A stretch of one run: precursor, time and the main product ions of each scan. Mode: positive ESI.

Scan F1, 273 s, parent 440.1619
#1 57.9940,5
#2 64.8858,6
#3 77.8713,5
#4 79.0485,5
#5 104.0218,5
#6 149.9881,6
#7 166.1920,5
#8 200.8551,6
#9 237.7897,6
#10 293.6819,6
#11 313.1089,11
#12 331.1201,6
#13 334.1364,6
#14 352.1515,6
#15 358.7989,5
#16 378.1595,9
#17 413.1618,5
#18 422.1858,14
#19 440.1660,100

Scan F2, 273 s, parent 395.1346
#1 97.9480,40
#2 124.9708,41
#3 149.0593,42
#4 215.1079,39
#5 227.1076,67
#6 245.1171,44
#7 255.1014,68
#8 269.1148,60
#9 273.1105,63
#10 285.1146,65
#11 287.1307,38
#12 298.1131,41
#13 298.9240,41
#14 314.1464,71
#15 315.0858,65
#16 315.1253,99
#17 318.1370,46
#18 333.0961,46
#19 336.1163,41
#20 350.1300,40
#21 361.1396,100
#22 378.1614,97

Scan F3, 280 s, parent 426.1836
#1 134.8781,6
#2 136.9246,6
#3 139.8912,6
#4 151.0777,5
#5 177.0906,5
#6 203.0746,8
#7 215.1081,6
#8 227.1068,5
#9 246.0825,5
#10 253.0898,5
#11 257.1173,5
#12 317.1408,5
#13 327.1265,13
#14 334.3472,5
#15 345.1373,12
#16 348.1481,5
#17 363.1642,11
#18 364.1465,9
#19 390.1660,5
#20 391.1546,11
#21 408.1780,14
#22 426.1820,100

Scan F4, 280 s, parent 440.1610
#1 68.0729,5
#2 72.8907,5
#3 101.8822,5
#4 106.9812,5
#5 112.9825,5
#6 154.0585,5
#7 185.0211,6
#8 209.0460,5
#9 239.1068,5
#10 257.0811,5
#11 304.1633,6
#12 317.1046,5
#13 341.1352,8
#14 360.1501,5
#15 363.1507,6
#16 378.1590,10
#17 378.1967,5
#18 379.1563,5
#19 396.1717,12
#20 405.1706,5
#21 422.1533,9
#22 440.1643,100

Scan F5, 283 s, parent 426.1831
#1 106.1465,6
#2 109.0649,7
#3 112.9443,6
#4 119.9003,6
#5 124.9643,7
#6 167.1892,6
#7 173.8150,6
#8 213.0923,6
#9 257.1173,7
#10 300.1263,10
#11 301.1051,7
#12 320.1188,6
#13 327.0894,9
#14 327.1271,10
#15 345.1308,9
#16 380.1815,7
#17 382.1945,6
#18 391.1528,18
#19 391.7085,7
#20 396.4696,7
#21 408.1762,7
#22 426.1830,100

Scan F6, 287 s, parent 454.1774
#1 68.0177,4
#2 84.9889,4
#3 87.0729,5
#4 124.0581,4
#5 126.9214,5
#6 218.8632,4
#7 238.1043,4
#8 243.1025,7
#9 267.1039,8
#10 284.7957,5
#11 294.6862,4
#12 313.1072,5
#13 344.1571,7
#14 368.1180,5
#15 373.1774,4
#16 391.1810,9
#17 392.1786,9
#18 410.1864,10
#19 410.9096,5
#20 419.2014,5
#21 436.1800,12
#22 454.1841,100

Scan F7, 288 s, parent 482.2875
#1 85.1180,1
#2 106.0432,2
#3 133.0255,2
#4 150.0182,2
#5 173.0439,2
#6 180.1653,2
#7 225.0935,1
#8 296.1242,3
#9 316.8160,2
#10 405.2353,5
#11 419.1906,2
#12 447.1938,2
#13 447.2462,2
#14 482.2872,100

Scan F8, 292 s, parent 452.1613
#1 63.9976,5
#2 65.8967,4
#3 75.0789,4
#4 90.1002,5
#5 111.1359,5
#6 266.2477,5
#7 290.1436,5
#8 325.1452,5
#9 343.1166,5
#10 353.1415,7
#11 371.1472,6
#12 399.1494,5
#13 417.1630,8
#14 434.1541,13
#15 434.2003,8
#16 452.1647,100

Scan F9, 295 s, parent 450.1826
#1 50.0199,6
#2 70.9794,3
#3 81.9842,3
#4 147.1681,4
#5 152.1467,4
#6 186.1391,4
#7 240.9960,3
#8 246.1229,3
#9 325.1459,3
#10 327.1208,6
#11 334.1339,5
#12 352.1445,4
#13 360.1445,5
#14 369.1331,6
#15 373.1695,3
#16 387.1524,4
#17 388.1831,4
#18 404.1712,6
#19 406.1939,5
#20 415.1453,7
#21 432.1736,11
#22 450.1824,100

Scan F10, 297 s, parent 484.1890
#1 55.0613,12
#2 63.9443,11
#3 70.1043,14
#4 96.9113,12
#5 110.1175,12
#6 173.0107,12
#7 180.9577,11
#8 203.2229,12
#9 228.0176,14
#10 237.2269,12
#11 237.2997,11
#12 255.1124,27
#13 265.0854,12
#14 273.1236,100
#15 325.1136,13
#16 327.0841,14
#17 342.1437,13
#18 358.1335,13
#19 367.9235,12
#20 450.1687,26
#21 467.1814,30

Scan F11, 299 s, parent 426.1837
#1 123.0436,6
#2 124.0875,6
#3 153.1473,7
#4 158.9220,6
#5 213.1281,6
#6 271.0958,7
#7 278.1429,6
#8 285.1141,10
#9 299.1273,11
#10 302.2444,5
#11 317.1370,7
#12 345.1327,12
#13 355.3239,6
#14 365.1410,5
#15 373.1306,12
#16 380.1841,7
#17 411.4007,6
#18 422.7019,6
#19 426.1805,100

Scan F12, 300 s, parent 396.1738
#1 82.9484,5
#2 86.9426,5
#3 157.1002,5
#4 223.1258,5
#5 227.1054,7
#6 241.0855,5
#7 243.1386,5
#8 269.1177,6
#9 287.1274,7
#10 290.1454,5
#11 297.1126,12
#12 304.1625,9
#13 315.1223,17
#14 333.1369,14
#15 343.1207,10
#16 350.1325,7
#17 350.1698,11
#18 360.1544,9
#19 361.1342,11
#20 364.1474,8
#21 378.1645,14
#22 396.1684,100

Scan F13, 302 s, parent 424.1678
#1 90.9181,34
#2 125.8309,34
#3 127.1249,35
#4 135.0434,33
#5 153.0534,33
#6 175.0731,50
#7 209.1326,33
#8 222.9412,32
#9 247.2672,37
#10 287.0959,34
#11 288.7014,49
#12 297.1463,66
#13 325.1383,38
#14 343.1180,60
#15 343.1519,56
#16 347.1490,36
#17 361.1298,58
#18 362.1995,39
#19 378.1597,54
#20 380.1771,57
#21 388.1787,36
#22 406.1923,100

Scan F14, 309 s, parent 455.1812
#1 70.9086,14
#2 74.0479,16
#3 93.8722,15
#4 187.9138,20
#5 201.1116,100
#6 226.1175,19
#7 315.1243,25
#8 323.2147,17
#9 350.1724,20
#10 358.1346,33
#11 366.8714,16
#12 377.2748,17
#13 396.1806,19
#14 433.6968,19

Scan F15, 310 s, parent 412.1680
#1 55.9455,6
#2 59.9777,6
#3 71.0398,7
#4 72.8778,6
#5 74.0124,6
#6 78.8951,6
#7 109.0540,8
#8 143.1419,6
#9 145.0383,6
#10 185.0282,7
#11 248.8564,6
#12 271.0945,12
#13 271.1339,10
#14 303.0905,6
#15 303.1219,8
#16 317.1039,7
#17 331.1207,8
#18 331.1552,18
#19 349.1328,16
#20 359.1155,10
#21 359.1524,10
#22 412.1702,100

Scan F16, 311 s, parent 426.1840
#1 68.9909,6
#2 74.9214,9
#3 132.1095,7
#4 199.8309,6
#5 224.1776,6
#6 255.1374,11
#7 257.1163,7
#8 287.7768,5
#9 299.1280,16
#10 327.1222,15
#11 337.1821,6
#12 344.2279,6
#13 345.1340,7
#14 363.1452,6
#15 366.1629,6
#16 380.1834,6
#17 385.8719,7
#18 391.1371,10
#19 391.1631,10
#20 406.9919,6
#21 408.1729,18
#22 426.1785,100

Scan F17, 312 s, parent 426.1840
#1 52.0000,40
#2 71.8940,41
#3 78.9520,39
#4 85.0823,44
#5 99.0209,50
#6 121.9528,42
#7 161.0953,45
#8 173.2237,48
#9 223.1110,43
#10 229.1213,49
#11 243.1030,42
#12 306.1395,48
#13 306.1734,43
#14 320.1544,78
#15 327.1212,95
#16 333.9325,48
#17 345.1322,86
#18 362.1648,95
#19 363.1033,57
#20 380.1813,50
#21 391.1609,88
#22 408.1727,100

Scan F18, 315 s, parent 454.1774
#1 57.0028,4
#2 77.1078,4
#3 84.9021,5
#4 96.8992,5
#5 152.8483,5
#6 184.1040,5
#7 190.1336,4
#8 255.9948,6
#9 327.1197,5
#10 350.1365,5
#11 373.1314,9
#12 398.2053,7
#13 414.3177,5
#14 436.1651,14
#15 454.1800,100

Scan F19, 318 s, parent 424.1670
#1 73.0086,36
#2 79.9145,35
#3 101.0587,36
#4 116.9361,36
#5 213.9600,37
#6 224.7811,37
#7 269.0807,39
#8 269.1166,42
#9 301.1061,66
#10 301.1378,51
#11 329.1025,36
#12 343.1172,54
#13 343.1552,100
#14 349.1314,39
#15 360.1561,60
#16 361.1237,41
#17 361.1758,36
#18 378.1600,71
#19 389.1319,70
#20 406.1542,80
#21 406.1946,69
#22 407.3789,39

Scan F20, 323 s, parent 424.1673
#1 78.9970,41
#2 111.9604,43
#3 149.1948,44
#4 227.1029,43
#5 255.0992,63
#6 255.1344,55
#7 271.1319,44
#8 283.1289,43
#9 301.1443,44
#10 315.1216,65
#11 325.1106,44
#12 325.1456,47
#13 342.1393,44
#14 343.1180,82
#15 343.1534,72
#16 360.1524,46
#17 361.1654,67
#18 362.1671,68
#19 389.1217,69
#20 389.1634,100
#21 406.1554,75
#22 406.1931,83

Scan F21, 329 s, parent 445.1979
#1 75.9317,50
#2 111.8759,57
#3 142.1148,50
#4 210.7532,48
#5 239.9217,47
#6 253.8098,47
#7 257.2846,56
#8 260.1362,51
#9 283.9113,51
#10 304.1266,51
#11 329.1025,56
#12 368.1417,53
#13 381.1720,87
#14 382.1581,100
#15 429.9882,50

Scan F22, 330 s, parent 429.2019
#1 80.0695,4
#2 80.9711,4
#3 82.9855,4
#4 113.9729,4
#5 176.8854,4
#6 195.0244,4
#7 241.0925,4
#8 261.2893,4
#9 267.1357,4
#10 274.1143,8
#11 278.1448,6
#12 306.1386,9
#13 313.8496,4
#14 330.1407,4
#15 348.1489,11
#16 366.1606,8
#17 376.1426,8
#18 394.1538,9
#19 411.1876,10
#20 429.2008,100

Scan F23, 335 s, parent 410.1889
#1 60.0104,5
#2 102.0603,6
#3 107.0626,4
#4 126.0031,5
#5 135.0497,5
#6 177.0887,5
#7 228.7952,5
#8 250.8993,5
#9 269.1142,9
#10 273.1090,5
#11 287.1265,5
#12 301.1426,10
#13 329.1375,12
#14 330.1411,6
#15 339.1204,7
#16 346.1723,9
#17 347.1455,8
#18 348.1878,5
#19 375.1494,11
#20 392.1729,12
#21 404.1587,6
#22 410.1869,100

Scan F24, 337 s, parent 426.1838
#1 52.9323,27
#2 127.0411,30
#3 138.8335,25
#4 172.0137,28
#5 215.1281,100
#6 271.1330,26
#7 285.1129,56
#8 299.1269,26
#9 300.0977,32
#10 327.1611,40
#11 331.1187,31
#12 345.1350,52
#13 364.1825,27
#14 373.1636,52

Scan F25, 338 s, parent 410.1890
#1 68.9634,5
#2 108.9053,5
#3 146.8861,5
#4 213.0872,5
#5 249.2635,5
#6 259.0960,5
#7 265.1237,5
#8 283.1667,5
#9 287.1249,9
#10 301.1108,5
#11 301.1417,8
#12 311.1270,9
#13 312.1266,5
#14 329.1382,14
#15 332.1549,7
#16 340.7890,5
#17 357.1347,9
#18 366.1578,6
#19 375.1451,12
#20 392.1773,12
#21 407.9960,5
#22 410.1859,100

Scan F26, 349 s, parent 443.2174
#1 63.0675,4
#2 67.0218,4
#3 77.9275,4
#4 81.9227,4
#5 173.9170,4
#6 239.1047,6
#7 299.1270,4
#8 313.1099,5
#9 344.1566,6
#10 362.1704,9
#11 366.1638,4
#12 379.1994,7
#13 380.1808,11
#14 399.1880,5
#15 408.1755,9
#16 425.2061,8
#17 443.2220,100

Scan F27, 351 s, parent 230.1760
#1 71.0849,15
#2 108.0790,15
#3 166.1569,26
#4 202.0932,29
#5 212.1635,100
#6 215.0831,26
#7 227.9992,17

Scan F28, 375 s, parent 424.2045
#1 52.9907,4
#2 62.9364,5
#3 77.0154,6
#4 106.9216,5
#5 128.1202,5
#6 196.1008,5
#7 241.0856,6
#8 268.2212,5
#9 297.1500,5
#10 315.1248,5
#11 315.1594,10
#12 327.2624,5
#13 333.1723,6
#14 343.1540,11
#15 359.3982,5
#16 371.1505,14
#17 378.1994,6
#18 406.1923,11
#19 424.2033,100

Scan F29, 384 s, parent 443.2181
#1 125.8793,4
#2 222.0174,4
#3 228.1767,3
#4 233.8280,4
#5 243.1017,4
#6 284.2304,4
#7 299.1281,7
#8 301.0337,4
#9 320.1572,4
#10 327.1209,6
#11 327.1565,4
#12 334.1711,4
#13 338.1590,3
#14 345.1331,7
#15 348.1512,4
#16 362.1667,10
#17 383.1519,4
#18 383.1919,5
#19 408.1749,6
#20 412.8826,4
#21 425.2048,6
#22 443.2171,100

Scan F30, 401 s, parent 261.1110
#1 139.0725,1
#2 261.1085,100

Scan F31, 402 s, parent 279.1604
#1 65.9041,42
#2 67.0316,35
#3 71.9133,31
#4 72.0309,26
#5 73.9465,34
#6 109.1242,36
#7 135.8491,29
#8 149.0220,100
#9 219.0556,54
#10 247.1860,29
#11 251.0690,44
#12 251.1048,84
#13 251.1420,100

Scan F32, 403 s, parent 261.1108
#1 139.0718,1
#2 201.0893,1
#3 261.1089,100

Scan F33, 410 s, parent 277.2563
#1 70.0654,1
#2 72.0810,1
#3 119.0893,2
#4 147.1204,12
#5 165.1306,1
#6 192.7692,1
#7 200.2004,9
#8 213.1286,1
#9 231.1396,1
#10 235.1697,1
#11 249.0916,1
#12 249.1293,1
#13 277.2558,100

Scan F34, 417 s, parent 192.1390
#1 100.0752,2
#2 119.0487,27
#3 192.1377,100

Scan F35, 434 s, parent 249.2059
#1 77.9677,41
#2 80.9273,39
#3 120.1518,58
#4 199.1701,60
#5 221.0966,89
#6 221.1345,60
#7 229.0650,100
#8 231.1024,70
#9 234.1036,42

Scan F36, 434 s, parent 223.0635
#1 52.9226,13
#2 66.9975,14
#3 80.9337,14
#4 88.9754,15
#5 102.9854,13
#6 116.0763,14
#7 119.0371,15
#8 163.0748,17
#9 165.0687,14
#10 177.1269,14
#11 181.0994,13
#12 193.0640,37
#13 193.0997,15
#14 195.0801,43
#15 195.1155,45
#16 198.0451,26
#17 199.0545,28
#18 203.0484,61
#19 211.0529,15
#20 213.0670,16
#21 217.0641,100

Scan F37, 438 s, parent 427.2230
#1 100.9225,4
#2 132.8443,4
#3 196.0178,5
#4 241.1203,5
#5 283.8595,4
#6 289.2439,4
#7 289.8619,5
#8 301.1403,5
#9 304.2709,5
#10 308.0172,5
#11 346.1704,5
#12 409.4267,7
#13 427.2219,100

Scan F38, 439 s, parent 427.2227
#1 64.9340,5
#2 66.8919,5
#3 68.0281,5
#4 92.0429,5
#5 99.9598,7
#6 105.1236,6
#7 109.0782,5
#8 128.8587,6
#9 137.0797,6
#10 157.9421,8
#11 180.2127,6
#12 290.9259,5
#13 311.1266,8
#14 329.1420,8
#15 329.1758,6
#16 336.1880,6
#17 392.1778,9
#18 427.2234,100

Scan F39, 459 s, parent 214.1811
#1 54.0208,5
#2 81.0691,6
#3 83.0301,5
#4 87.0597,5
#5 95.0482,11
#6 102.0002,11
#7 140.9999,100
#8 144.1075,9
#9 158.0262,78
#10 160.8079,5
#11 164.9788,7
#12 211.0532,16
#13 214.1780,10

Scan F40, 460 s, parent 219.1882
#1 152.0259,1
#2 159.1152,1
#3 173.0944,1
#4 177.0892,1
#5 191.0568,2
#6 191.1049,1
#7 205.0410,1
#8 209.0677,1
#9 219.1867,100

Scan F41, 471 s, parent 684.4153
#1 89.0589,2
#2 197.1171,5
#3 199.1321,3
#4 215.1271,100
#5 241.1419,2
#6 259.1537,16
#7 303.1785,12
#8 347.2059,3

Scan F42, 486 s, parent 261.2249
#1 86.8972,17
#2 110.1342,11
#3 197.8268,12
#4 201.0899,12
#5 226.1793,100
#6 243.1380,13

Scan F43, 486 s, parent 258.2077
#1 78.1130,6
#2 124.0028,5
#3 163.1482,22
#4 180.1750,14
#5 181.1594,14
#6 190.0417,7
#7 214.0424,18
#8 226.1797,100
#9 238.0420,10

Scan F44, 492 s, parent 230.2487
#1 54.9495,1
#2 58.0650,2
#3 62.0594,1
#4 66.0117,1
#5 95.1229,1
#6 112.8931,1
#7 131.8362,1
#8 167.0040,1
#9 212.2363,2
#10 215.0849,1
#11 221.2218,1
#12 230.2470,100

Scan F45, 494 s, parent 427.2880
#1 61.0885,18
#2 92.0217,33
#3 103.0225,21
#4 111.1484,19
#5 133.0643,100
#6 342.9043,22
#7 344.1780,20
#8 346.8368,23
#9 347.1861,59
#10 357.1689,22
#11 365.3562,21

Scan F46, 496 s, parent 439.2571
#1 50.0271,31
#2 64.0401,35
#3 81.9808,34
#4 103.9465,34
#5 182.2176,34
#6 196.1683,47
#7 210.1843,100
#8 222.8086,60
#9 227.2101,43
#10 230.7990,39
#11 277.8242,38
#12 330.1770,43
#13 364.7784,40

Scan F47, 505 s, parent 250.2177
#1 53.9740,4
#2 61.9743,4
#3 76.9517,5
#4 109.1009,5
#5 114.0160,5
#6 135.1155,14
#7 138.0893,9
#8 185.8040,5
#9 187.1101,8
#10 190.9505,5
#11 191.1784,23
#12 208.2052,76
#13 222.9536,5
#14 232.0423,7
#15 232.0630,5
#16 250.2155,100

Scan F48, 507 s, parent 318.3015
#1 73.9158,1
#2 122.0801,4
#3 255.1356,2
#4 270.2786,12
#5 271.8147,1
#6 274.2798,1
#7 283.1336,1
#8 300.2891,2
#9 318.2992,100

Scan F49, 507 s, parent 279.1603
#1 60.9552,19
#2 82.9984,21
#3 96.9304,24
#4 100.0190,22
#5 104.0065,23
#6 131.9637,25
#7 149.0229,100
#8 160.9522,20
#9 197.8687,22
#10 237.1260,30
#11 246.1210,27
#12 247.1286,22
#13 251.1772,26

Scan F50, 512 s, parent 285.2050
#1 50.9882,7
#2 70.0209,7
#3 107.9932,6
#4 114.0291,7
#5 115.0934,6
#6 118.0080,6
#7 136.0185,7
#8 137.0957,29
#9 146.0850,7
#10 156.0104,7
#11 189.0867,10
#12 219.2733,7
#13 237.9194,6
#14 239.1422,10
#15 239.1610,7
#16 250.1792,100
#17 256.0710,7
#18 264.9568,7
#19 285.2052,74

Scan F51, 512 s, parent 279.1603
#1 53.9515,20
#2 53.9537,15
#3 55.9460,19
#4 69.9086,18
#5 74.0573,18
#6 74.9602,17
#7 105.9712,17
#8 121.0991,18
#9 127.1226,17
#10 149.0228,100
#11 163.0730,20
#12 251.1416,31
#13 279.1571,36

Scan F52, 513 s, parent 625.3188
#1 71.9079,8
#2 80.0303,4
#3 99.0027,5
#4 135.9812,5
#5 149.1669,4
#6 173.8589,5
#7 178.8837,5
#8 211.0934,29
#9 227.1259,14
#10 291.0737,5
#11 292.1157,5
#12 294.9489,6
#13 313.0793,5
#14 330.3996,5
#15 338.7657,5
#16 390.6558,5
#17 415.2339,8
#18 437.2123,71
#19 450.4169,5
#20 527.4916,5
#21 625.3195,100

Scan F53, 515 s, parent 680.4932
#1 53.0702,6
#2 87.0434,57
#3 160.1334,8
#4 180.1593,6
#5 240.8999,7
#6 332.8924,6
#7 385.1930,10
#8 473.3192,8
#9 594.4626,23
#10 647.7578,7
#11 680.4928,100

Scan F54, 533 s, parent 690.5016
#1 52.0256,5
#2 70.0637,6
#3 87.1178,7
#4 139.1194,5
#5 156.1865,5
#6 176.8486,5
#7 190.9256,5
#8 196.1830,5
#9 234.8625,6
#10 287.0399,6
#11 317.9327,6
#12 447.3160,22
#13 461.3361,6
#14 475.3513,15
#15 510.4867,6
#16 574.3951,5
#17 599.9301,6
#18 690.4971,100

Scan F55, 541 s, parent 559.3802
#1 83.0295,5
#2 85.8739,5
#3 89.0592,22
#4 131.0587,5
#5 133.0847,14
#6 138.1591,5
#7 141.9228,5
#8 153.8897,5
#9 369.0905,6
#10 381.2102,5
#11 428.2057,5
#12 559.3823,100

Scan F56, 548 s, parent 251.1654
#1 53.9215,4
#2 97.0649,5
#3 107.0847,5
#4 131.0850,5
#5 143.8993,4
#6 149.0230,8
#7 149.9926,4
#8 177.0885,5
#9 177.1268,7
#10 195.0647,5
#11 195.1004,7
#12 209.1316,4
#13 229.8276,5
#14 231.9130,4
#15 233.1530,7
#16 251.1631,100

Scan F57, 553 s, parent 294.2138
#1 61.9278,3
#2 63.9565,3
#3 95.0633,3
#4 106.0254,3
#5 116.9538,4
#6 149.9922,3
#7 234.9416,4
#8 236.8807,4
#9 252.2030,100
#10 269.0386,3
#11 280.1965,3
#12 294.2145,79

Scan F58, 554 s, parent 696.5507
#1 52.0073,3
#2 53.9873,4
#3 59.9674,3
#4 63.9404,3
#5 78.0291,3
#6 142.8714,4
#7 209.2015,7
#8 210.1846,100
#9 226.1801,14
#10 227.2108,89
#11 228.1955,4
#12 245.1751,4
#13 408.7532,4
#14 417.3505,11
#15 418.3344,10
#16 435.3554,14
#17 436.3436,8
#18 453.3731,8
#19 502.2715,4

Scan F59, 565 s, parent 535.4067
#1 55.9310,5
#2 144.9681,2
#3 234.9535,2
#4 249.1930,6
#5 280.2408,2
#6 323.0793,2
#7 381.9553,2
#8 485.1109,2
#9 503.2732,3
#10 503.3795,100
#11 535.4100,41

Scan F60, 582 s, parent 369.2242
#1 64.8821,4
#2 75.8724,5
#3 128.9889,4
#4 129.8810,5
#5 152.0283,5
#6 242.9010,4
#7 250.0795,4
#8 253.1060,5
#9 301.1606,5
#10 310.6904,4
#11 324.3275,15
#12 369.2224,100

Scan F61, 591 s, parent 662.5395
#1 67.0251,2
#2 136.8821,2
#3 209.1992,3
#4 210.1845,100
#5 223.2003,3
#6 226.1789,9
#7 227.2112,27
#8 228.1955,2
#9 245.1729,5
#10 384.3249,7
#11 385.3090,9
#12 401.3468,9
#13 402.3354,42
#14 406.2885,2
#15 417.3449,4
#16 418.3309,11
#17 418.3792,10
#18 419.3614,70
#19 436.3410,11
#20 436.3900,19
#21 551.9035,3
#22 556.9338,3

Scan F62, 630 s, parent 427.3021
#1 167.1037,1
#2 189.0151,1
#3 301.1419,1
#4 315.1213,2
#5 315.1577,1
#6 427.3008,100

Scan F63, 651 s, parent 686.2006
#1 91.0569,42
#2 114.0728,11
#3 149.0445,9
#4 167.0550,33
#5 225.0423,26
#6 226.0423,7
#7 227.0408,10
#8 239.0943,48
#9 240.0951,13
#10 241.0915,18
#11 285.0095,9
#12 299.0607,22
#13 300.0616,9
#14 301.0593,16
#15 355.0689,24
#16 356.0704,12
#17 357.0668,30
#18 359.0274,83
#19 360.0278,49
#20 361.0251,100
#21 420.9926,10
#22 431.0828,11

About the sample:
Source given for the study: environmental samples
MS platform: Q Exactive
Sample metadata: setting: Eastern Tropical North Pacific, deep water (>500 m); material: deep seawater dissolved organic matter
Data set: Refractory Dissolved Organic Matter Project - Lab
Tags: dissolved organic matter
